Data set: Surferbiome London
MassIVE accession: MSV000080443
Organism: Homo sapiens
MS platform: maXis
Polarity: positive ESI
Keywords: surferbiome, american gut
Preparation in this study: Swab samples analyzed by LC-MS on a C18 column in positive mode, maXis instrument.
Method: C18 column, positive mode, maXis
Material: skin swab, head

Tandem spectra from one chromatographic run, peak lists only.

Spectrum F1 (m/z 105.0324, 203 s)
# vs above 50% of base peak
105.0326
# m 5-20%
81.0312 / 83.9433

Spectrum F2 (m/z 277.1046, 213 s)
# vs above 50% of base peak
277.1065
# s 20-50%
125.0966 / 175.1113 / 233.1311
# m 5-20%
93.0693 / 99.0404 / 101.0372 / 101.0991 / 103.0391 / 105.0721 / 113.0559 / 117.0902 / 118.0840 / 123.1133 / 149.0969 / 149.1284 / 177.0924 / 181.1254 / 181.1602 / 191.0837 / 199.0694 / 201.0403 / 205.1043 / 208.1283 / 211.1474 / 215.1873 / 218.1102 / 231.1401 / 232.1718 / 234.1812 / 241.0694 / 246.1920 / 259.0851 / 261.2268 / 263.9196 / 275.1586

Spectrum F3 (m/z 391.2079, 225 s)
# vs above 50% of base peak
389.2489 / 391.2097
# s 20-50%
245.1365
# m 5-20%
113.0241 / 125.0937 / 126.0642 / 129.0546 / 139.0733 / 149.0312 / 158.0778 / 163.0397 / 170.1489 / 171.0970 / 177.1228 / 179.1110 / 181.0480 / 183.1049 / 193.0838 / 203.0918 / 204.1326 / 210.1605 / 217.1482 / 225.1023 / 251.1243 / 258.1356 / 259.1367 / 274.0910 / 317.1183 / 339.1193 / 339.1888 / 373.1654 / 373.2487 / 374.2055 / 376.2494 / 389.1315 / 389.1943

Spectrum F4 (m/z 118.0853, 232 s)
# vs above 50% of base peak
118.0828
# m 5-20%
108.5344 / 110.3102 / 112.5871
# w below 5%
91.3656

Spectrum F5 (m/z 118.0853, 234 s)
# vs above 50% of base peak
118.0853
# s 20-50%
101.0691 / 113.9623
# m 5-20%
76.0549 / 90.0517 / 102.9201

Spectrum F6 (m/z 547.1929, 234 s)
# vs above 50% of base peak
337.1053
# s 20-50%
338.1083
# m 5-20%
85.0634 / 101.0451 / 109.0631 / 111.0798 / 122.0656 / 129.1021 / 137.0539 / 146.9877 / 157.0523 / 168.0809 / 197.0104 / 210.1519 / 211.1075 / 221.1319 / 228.0796 / 231.0946 / 233.0803 / 237.1043 / 243.1354 / 302.3458 / 335.1840 / 339.1176 / 347.1777 / 363.1790 / 373.2373 / 389.1975 / 451.2841 / 490.3710 / 493.3172 / 511.2285 / 511.3357 / 513.2949 / 527.2914 / 545.2594

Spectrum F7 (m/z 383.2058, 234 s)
# vs above 50% of base peak
99.0429 / 153.0877 / 167.1053 / 207.0341 / 349.2138 / 365.1860 / 381.1245 / 381.1892 / 383.2053
# s 20-50%
124.0524 / 125.0641 / 135.0852 / 141.0645 / 171.0837 / 175.0349 / 182.0977 / 191.1013 / 213.1595 / 226.1743 / 227.1169 / 227.1257 / 235.0793 / 247.0971 / 270.1464 / 271.1176 / 282.1231 / 285.1898 / 309.1618 / 319.0967 / 336.2255 / 337.1090 / 343.8912 / 363.2068 / 367.3999 / 368.2048 / 377.1840

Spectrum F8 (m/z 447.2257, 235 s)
# vs above 50% of base peak
132.0999 / 411.2726
# s 20-50%
95.0502 / 107.0834 / 125.0956 / 139.0756 / 149.0585 / 149.1016 / 155.1028 / 163.0372 / 165.0957 / 167.0691 / 171.1030 / 182.9920 / 199.1113 / 225.1095 / 227.1260 / 228.1327 / 235.0732 / 245.1377 / 259.1105 / 261.1289 / 266.1135 / 275.1485 / 276.1947 / 281.1956 / 291.1184 / 292.1843 / 301.1131 / 329.1007 / 331.1899 / 393.2389 / 411.2070 / 431.2295 / 445.1868 / 445.2587

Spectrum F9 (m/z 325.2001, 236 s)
# vs above 50% of base peak
109.0985 / 125.0976 / 149.0961 / 149.1309 / 190.1245 / 193.0879 / 267.2695 / 289.1790 / 307.1969 / 309.2072 / 315.2172
# s 20-50%
84.0490 / 92.9285 / 94.0992 / 122.8709 / 123.0803 / 125.0620 / 135.0775 / 139.1049 / 155.0708 / 155.1059 / 169.0944 / 173.0575 / 181.1244 / 193.1244 / 194.1168 / 197.0804 / 209.1189 / 209.1793 / 253.1871 / 262.1981 / 280.0838 / 286.1443 / 305.2044 / 309.2461 / 316.1815

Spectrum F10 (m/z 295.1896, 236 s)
# vs above 50% of base peak
107.0835 / 108.0856 / 109.1006 / 121.0641 / 137.0540 / 145.0949 / 149.0970 / 155.9757 / 159.1194 / 165.1168 / 191.0961 / 199.0661 / 203.1684 / 250.0951 / 261.1839 / 269.0924 / 276.1918 / 277.1489 / 277.2219 / 278.2073 / 279.1657 / 293.1641 / 295.1916
# s 20-50%
99.0787 / 123.0831 / 125.0976 / 133.1080 / 135.0761 / 151.0622 / 161.1318 / 174.1264 / 191.7864 / 209.1128 / 219.0979 / 223.0851 / 277.1758

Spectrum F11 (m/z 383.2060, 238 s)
# vs above 50% of base peak
137.0912 / 167.1049 / 183.1009 / 225.1681 / 267.1588 / 351.2194 / 383.2018
# s 20-50%
107.0979 / 113.0580 / 136.0829 / 153.0740 / 161.0967 / 166.0871 / 166.1245 / 175.1034 / 181.0505 / 182.1541 / 185.1227 / 193.1225 / 209.1562 / 212.1335 / 216.1536 / 227.1635 / 235.0856 / 250.1501 / 287.1032 / 287.1672 / 345.1680 / 349.1983 / 351.1656 / 363.2629 / 364.2218 / 367.2104 / 381.1421 / 381.2234 / 381.2798

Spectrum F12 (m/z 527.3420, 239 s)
# vs above 50% of base peak
527.3432
# s 20-50%
112.0866
# m 5-20%
125.0929 / 133.0841 / 156.0772 / 245.1226 / 525.2216 / 525.2603 / 525.3074
# w below 5%
109.0569 / 124.0745 / 140.1147 / 165.0938 / 179.1071 / 183.1049 / 190.1133 / 191.1067 / 210.1144 / 213.0463 / 225.1351 / 227.1619 / 267.1326 / 287.1164 / 289.1399 / 301.1096 / 328.9904 / 337.1053 / 388.2197 / 396.8841 / 415.2529 / 418.2965 / 466.8974 / 493.2186 / 493.3127 / 495.2868 / 509.3127

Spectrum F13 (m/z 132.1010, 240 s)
# vs above 50% of base peak
86.0946 / 132.1008
# m 5-20%
87.0995 / 113.0601 / 115.0706

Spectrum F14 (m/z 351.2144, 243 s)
# vs above 50% of base peak
349.1973 / 351.2115
# s 20-50%
98.1034 / 110.0722 / 119.0839 / 141.1140 / 207.1426 / 268.1275 / 269.0820 / 291.1622 / 295.1579 / 315.1934 / 333.2033 / 334.2077
# m 5-20%
99.0416 / 113.0557 / 114.0874 / 137.0258 / 147.0406 / 151.1156 / 167.1038 / 173.0914 / 175.1163 / 179.0726 / 184.0717 / 209.1166 / 213.0665 / 219.1489 / 247.1750 / 249.1039 / 251.2072 / 270.8686 / 293.1653 / 297.2105 / 319.2226 / 331.1787

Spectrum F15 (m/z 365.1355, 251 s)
# vs above 50% of base peak
365.1374
# m 5-20%
89.0565 / 106.0757 / 109.0630 / 109.1025 / 125.0973 / 132.1006 / 135.0389 / 135.1152 / 137.0622 / 152.0751 / 156.0449 / 159.0965 / 166.0833 / 167.0709 / 168.0668 / 169.1287 / 179.1095 / 210.0682 / 213.1071 / 220.1668 / 238.1061 / 241.1957 / 253.1550 / 256.1812 / 258.1193 / 272.1723 / 292.1127 / 293.2061 / 319.1569 / 323.0787 / 323.1859 / 348.2322 / 349.1918 / 350.2195 / 363.1747

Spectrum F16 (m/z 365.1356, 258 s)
# vs above 50% of base peak
365.1382
# s 20-50%
363.2082
# m 5-20%
97.1019 / 99.0786 / 104.1032 / 105.0750 / 106.0389 / 109.1005 / 114.0981 / 120.8738 / 134.1005 / 135.0788 / 143.1071 / 158.1753 / 159.0741 / 179.0685 / 181.1226 / 205.0510 / 211.1242 / 226.1445 / 231.1067 / 236.2114 / 247.2159 / 267.1599 / 272.1707 / 293.2112 / 301.2063 / 308.9522 / 310.2428 / 323.1425 / 345.1568 / 346.2004 / 347.1877 / 347.2317 / 357.1770 / 363.1363

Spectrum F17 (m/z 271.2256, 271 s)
# vs above 50% of base peak
195.1369 / 255.1600
# m 5-20%
83.0877 / 95.0832 / 113.0938 / 139.1100 / 147.1084 / 149.0556 / 149.1347 / 158.1079 / 161.0635 / 163.1084 / 167.1443 / 171.0994 / 173.1179 / 175.1534 / 179.1484 / 180.1102 / 183.1347 / 185.1767 / 187.0806 / 189.1581 / 191.1811 / 195.1602 / 206.1913 / 209.1102 / 217.1923 / 219.1243 / 219.1713 / 227.1270 / 227.1681 / 235.1983 / 237.1075 / 237.1535 / 243.0364 / 253.1478

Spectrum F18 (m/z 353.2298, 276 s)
# vs above 50% of base peak
353.2290
# m 5-20%
92.0547 / 98.0208 / 99.0416 / 120.0120 / 137.0585 / 143.0856 / 149.0633 / 151.1206 / 153.0892 / 157.0871 / 162.1120 / 163.0744 / 179.1163 / 181.1213 / 183.1076 / 187.1075 / 189.1059 / 191.1479 / 209.1042 / 211.1039 / 215.1025 / 217.1980 / 233.1509 / 259.1155 / 271.1699 / 277.2267 / 279.1094 / 319.1453 / 319.2257 / 334.1991 / 335.1155 / 335.2180 / 336.2481 / 338.2430 / 351.2166

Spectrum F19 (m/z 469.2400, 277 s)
# vs above 50% of base peak
469.2417
# s 20-50%
467.2297 / 467.2877
# m 5-20%
85.0249 / 95.0870 / 121.0377 / 126.9966 / 135.1175 / 141.1212 / 149.0967 / 151.1125 / 165.0893 / 166.0972 / 173.0758 / 176.1438 / 177.0515 / 181.1225 / 183.1071 / 207.1198 / 215.1084 / 224.2442 / 225.1131 / 261.1086 / 281.1370 / 283.1656 / 289.1815 / 312.7300 / 389.2465 / 403.3333 / 419.2727 / 431.2132 / 435.2690 / 449.2944 / 451.2271 / 451.2671 / 452.3165

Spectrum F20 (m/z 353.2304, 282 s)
# vs above 50% of base peak
353.2293
# s 20-50%
107.0833
# m 5-20%
99.0488 / 109.1087 / 114.1044 / 131.0562 / 132.1028 / 133.0986 / 134.0658 / 144.0931 / 151.1189 / 158.1252 / 163.1081 / 167.1074 / 178.9486 / 179.0018 / 181.1197 / 183.1102 / 195.1045 / 215.0470 / 215.1490 / 233.0233 / 251.1820 / 269.1701 / 273.1931 / 292.1195 / 293.1276 / 317.1940 / 319.1923 / 322.1718 / 334.1989 / 335.2251 / 337.1959 / 337.2299 / 351.1821 / 351.2125

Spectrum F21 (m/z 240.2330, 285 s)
# vs above 50% of base peak
240.2317
# m 5-20%
93.0638 / 95.0851 / 99.0410 / 105.0327 / 117.0945 / 118.0947 / 119.0840 / 123.0427 / 147.1637 / 163.0746 / 164.0756 / 165.1660 / 181.0798 / 183.1715 / 200.1309 / 203.1483 / 221.1148 / 221.1444 / 223.1324
# w below 5%
97.1019 / 122.0656 / 125.0974 / 133.0666 / 135.1060 / 165.0945 / 176.1439 / 183.1050 / 184.1798 / 193.1236 / 195.1177 / 199.1086 / 204.2093 / 215.0531 / 222.1506 / 224.1699

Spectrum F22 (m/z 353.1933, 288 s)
# vs above 50% of base peak
353.1961
# s 20-50%
167.1053 / 351.2139
# m 5-20%
106.0390 / 107.0917 / 125.0941 / 131.0019 / 139.1090 / 141.1308 / 155.1079 / 164.1153 / 175.1105 / 183.0971 / 203.0663 / 208.0480 / 215.1436 / 219.1037 / 232.1052 / 247.1724 / 250.1439 / 255.1677 / 262.2206 / 277.2234 / 287.1841 / 291.1967 / 291.2272 / 295.2271 / 304.6975 / 314.7091 / 317.1435 / 317.2072 / 320.1988 / 322.1795 / 325.1729 / 337.1946 / 349.1236

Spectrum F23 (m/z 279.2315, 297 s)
# vs above 50% of base peak
279.2342
# s 20-50%
95.0844 / 96.0880 / 105.0681 / 107.0842 / 109.0993 / 121.0996 / 123.1184 / 133.1001 / 177.1255 / 187.1158 / 233.1358 / 261.2215
# m 5-20%
84.0763 / 97.0961 / 101.0551 / 114.0982 / 117.0644 / 125.0908 / 125.1375 / 127.0743 / 157.1196 / 167.1031 / 167.1493 / 176.1545 / 177.0553 / 178.0790 / 178.1732 / 183.0997 / 193.1043 / 218.1106 / 221.1563 / 223.1746 / 244.2091 / 250.1784 / 260.9955

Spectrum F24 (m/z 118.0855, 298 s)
# vs above 50% of base peak
118.0863
# s 20-50%
96.8729
# m 5-20%
91.0562 / 105.1137

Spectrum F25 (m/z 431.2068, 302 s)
# vs above 50% of base peak
133.0633
# s 20-50%
297.1355 / 429.2851
# m 5-20%
103.0613 / 111.0436 / 114.0939 / 118.0883 / 127.0550 / 129.0562 / 129.1112 / 130.0480 / 134.0673 / 143.0786 / 151.0739 / 161.0963 / 163.1109 / 168.1506 / 210.1175 / 225.1830 / 227.1312 / 245.1415 / 253.2249 / 276.1949 / 280.1302 / 281.2173 / 282.0966 / 298.1312 / 311.1715 / 317.2284 / 320.1595 / 351.2103 / 395.2630 / 396.2647 / 397.2608 / 412.2664 / 417.2974

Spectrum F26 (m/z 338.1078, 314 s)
# vs above 50% of base peak
338.1101
# s 20-50%
167.1037 / 283.1156 / 336.2210
# m 5-20%
97.1000 / 100.1181 / 114.0896 / 124.0812 / 129.0660 / 135.1153 / 150.0985 / 163.0753 / 171.1383 / 183.0701 / 211.1155 / 220.1375 / 223.1264 / 227.2878 / 234.1355 / 242.0611 / 255.1294 / 260.1323 / 261.0307 / 265.1481 / 301.0959 / 301.2097 / 303.2264 / 307.1463 / 318.1140 / 318.1955 / 319.1385 / 321.1667 / 321.1988 / 321.2629 / 323.2041 / 336.1536

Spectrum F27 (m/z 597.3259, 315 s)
# vs above 50% of base peak
597.3271
# m 5-20%
409.2169 / 437.2166 / 595.3433
# w below 5%
107.0485 / 107.0821 / 127.0729 / 161.0559 / 171.1024 / 183.0987 / 187.1240 / 209.0764 / 211.0941 / 211.1300 / 213.1364 / 227.1249 / 239.1240 / 245.0683 / 249.1827 / 281.1359 / 286.1239 / 337.1028 / 390.2697 / 393.1904 / 410.2272 / 413.2178 / 415.2555 / 470.3058 / 490.2612 / 547.3817 / 559.3514 / 578.3624 / 583.3182 / 594.2908 / 594.3627 / 595.0782

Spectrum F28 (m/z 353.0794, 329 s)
# vs above 50% of base peak
353.0824
# s 20-50%
93.0645 / 105.0322 / 107.0505 / 119.0864 / 129.0773 / 137.0958 / 137.1214 / 167.0311 / 173.0838 / 183.1265 / 190.1161 / 191.1563 / 223.1413 / 225.0785 / 232.7718 / 235.1342 / 245.1823 / 249.2360 / 261.2106 / 293.2080 / 294.1721 / 294.2369 / 305.2388 / 319.2459 / 333.2297 / 336.2593 / 337.1967 / 338.3292 / 351.2474 / 351.3251
# m 5-20%
193.0822 / 211.1386 / 233.0782 / 307.2669 / 335.2235

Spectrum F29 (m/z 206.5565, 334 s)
# vs above 50% of base peak
105.0326 / 195.0429 / 197.0149
# s 20-50%
106.0369 / 149.1066 / 151.1110 / 160.9915 / 194.9707 / 196.0463 / 201.9885 / 204.0476
# m 5-20%
178.9995 / 197.9463

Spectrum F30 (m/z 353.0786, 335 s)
# vs above 50% of base peak
351.1808 / 353.0778
# s 20-50%
99.0410 / 107.0855 / 115.1132 / 125.0952 / 133.1003 / 145.1020 / 157.0697 / 191.0711 / 206.1341 / 209.0497 / 221.1562 / 226.2401 / 231.1460 / 235.1281 / 247.1597 / 261.1785 / 274.0977 / 278.1009 / 280.2132 / 285.0790 / 288.1549 / 291.2337 / 301.2173 / 303.1690 / 308.2328 / 317.2385 / 318.2132 / 320.1914 / 333.2026 / 333.6544 / 334.2356 / 335.2139 / 337.2318 / 351.2660

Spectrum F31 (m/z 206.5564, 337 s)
# vs above 50% of base peak
105.0332 / 160.9871 / 179.0003 / 195.0503
# s 20-50%
121.0575 / 139.0744 / 149.0969 / 163.1719 / 175.1061 / 181.0024 / 194.0365 / 197.0067 / 197.0231 / 204.0476

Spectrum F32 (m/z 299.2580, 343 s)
# vs above 50% of base peak
263.2401 / 299.2599
# s 20-50%
85.0983 / 95.0847 / 97.0608 / 97.1000 / 99.0093 / 104.0748 / 111.0759 / 122.1025 / 124.1211 / 129.0930 / 133.0835 / 135.1168 / 136.0782 / 139.1493 / 141.1260 / 155.1428 / 167.0979 / 183.0969 / 183.1392 / 188.1205 / 189.1634 / 201.1191 / 207.1342 / 208.1224 / 240.0919 / 250.2506 / 254.2602 / 257.2388 / 279.2286 / 280.2343 / 281.2413 / 282.2145 / 282.2767 / 297.1958

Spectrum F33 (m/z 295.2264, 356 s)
# vs above 50% of base peak
295.2229
# s 20-50%
127.1096 / 135.1154 / 137.1305 / 181.1255 / 259.2015 / 277.2170 / 278.2171 / 279.2296
# m 5-20%
93.0665 / 95.0852 / 97.0609 / 97.9560 / 107.0856 / 109.0674 / 110.1037 / 119.0863 / 131.1066 / 145.0782 / 149.1358 / 151.1526 / 155.1401 / 159.1144 / 181.0907 / 195.1013 / 195.1401 / 195.1703 / 196.0576 / 201.2237 / 218.1779 / 236.1964 / 248.2048 / 255.2310 / 261.2205 / 279.1231 / 293.2102

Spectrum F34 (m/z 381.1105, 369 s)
# vs above 50% of base peak
381.1113
# m 5-20%
101.0212 / 105.0363 / 112.0836 / 126.0353 / 130.1183 / 151.1158 / 163.1109 / 167.1108 / 170.0531 / 177.1188 / 179.0686 / 184.0667 / 201.1108 / 201.1672 / 202.1241 / 214.1417 / 231.1401 / 251.1824 / 252.2547 / 253.1996 / 263.1903 / 280.2367 / 281.2225 / 283.2797 / 291.1932 / 322.2008 / 322.3115 / 324.2414 / 329.2611 / 362.2968 / 363.2664 / 363.3153 / 364.3091 / 366.2375 / 379.2447

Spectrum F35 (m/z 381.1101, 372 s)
# vs above 50% of base peak
381.1106
# s 20-50%
119.0839 / 136.1083 / 180.7909 / 362.2854
# m 5-20%
82.0273 / 101.0631 / 109.1004 / 161.1302 / 173.1334 / 175.0164 / 187.1429 / 195.1259 / 203.0292 / 203.0859 / 203.1312 / 215.1259 / 218.0836 / 223.8098 / 231.1821 / 249.0946 / 267.2625 / 299.2394 / 304.2705 / 319.1179 / 322.3111 / 323.1574 / 327.1577 / 329.2211 / 339.1559 / 346.2432 / 347.2166 / 347.2574 / 361.6803 / 365.2312 / 370.7489

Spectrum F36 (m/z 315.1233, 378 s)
# vs above 50% of base peak
149.0595
# m 5-20%
105.0319 / 150.0617 / 263.2369
# w below 5%
193.1589 / 245.2251

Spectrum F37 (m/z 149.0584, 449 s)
# vs above 50% of base peak
149.0583
# s 20-50%
105.0328
# m 5-20%
92.0221 / 116.9760 / 121.0616 / 122.1554 / 131.0493 / 131.0698

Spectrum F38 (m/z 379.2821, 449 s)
# vs above 50% of base peak
379.2841
# s 20-50%
99.9807 / 127.1533 / 133.1031 / 159.1140 / 189.1385 / 312.1744 / 318.1595 / 340.1592 / 357.7138 / 364.3271 / 377.3039
# m 5-20%
93.0701 / 102.0646 / 115.0362 / 124.1098 / 133.0837 / 151.0932 / 151.1497 / 176.0591 / 179.0948 / 185.0086 / 189.0045 / 222.1887 / 227.1765 / 230.1463 / 233.0777 / 234.1107 / 271.2644 / 302.2139 / 337.1997 / 338.1019 / 361.3301 / 362.2471 / 362.3089 / 362.3644

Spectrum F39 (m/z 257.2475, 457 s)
# vs above 50% of base peak
257.2484
# m 5-20%
74.9424 / 81.0633 / 83.0468 / 83.0829 / 85.0972 / 91.0636 / 93.0663 / 95.0856 / 97.0651 / 107.0894 / 111.1132 / 113.0430 / 116.0791 / 117.0449 / 117.0884 / 123.1191 / 125.1324 / 129.0884 / 135.1151 / 136.1198 / 138.1333 / 164.0798 / 167.1414 / 182.1592 / 185.1493 / 194.0139 / 195.1674 / 200.1194 / 223.1350 / 230.1856 / 237.2265 / 238.1060 / 239.1482 / 239.2361 / 241.0906

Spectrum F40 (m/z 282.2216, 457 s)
# vs above 50% of base peak
282.2224
# s 20-50%
97.1003 / 263.2372
# m 5-20%
83.0840 / 84.0856 / 95.0830 / 98.0187 / 105.0687 / 107.0792 / 108.9198 / 111.1153 / 115.0780 / 123.1153 / 133.0997 / 137.1305 / 143.1045 / 147.1151 / 151.1131 / 161.1307 / 163.1462 / 165.1276 / 175.1478 / 179.1546 / 181.1250 / 185.1521 / 189.1878 / 197.1525 / 210.1289 / 211.1268 / 219.2092 / 237.2632 / 241.2696 / 245.2229 / 245.2598 / 266.8140 / 275.8906
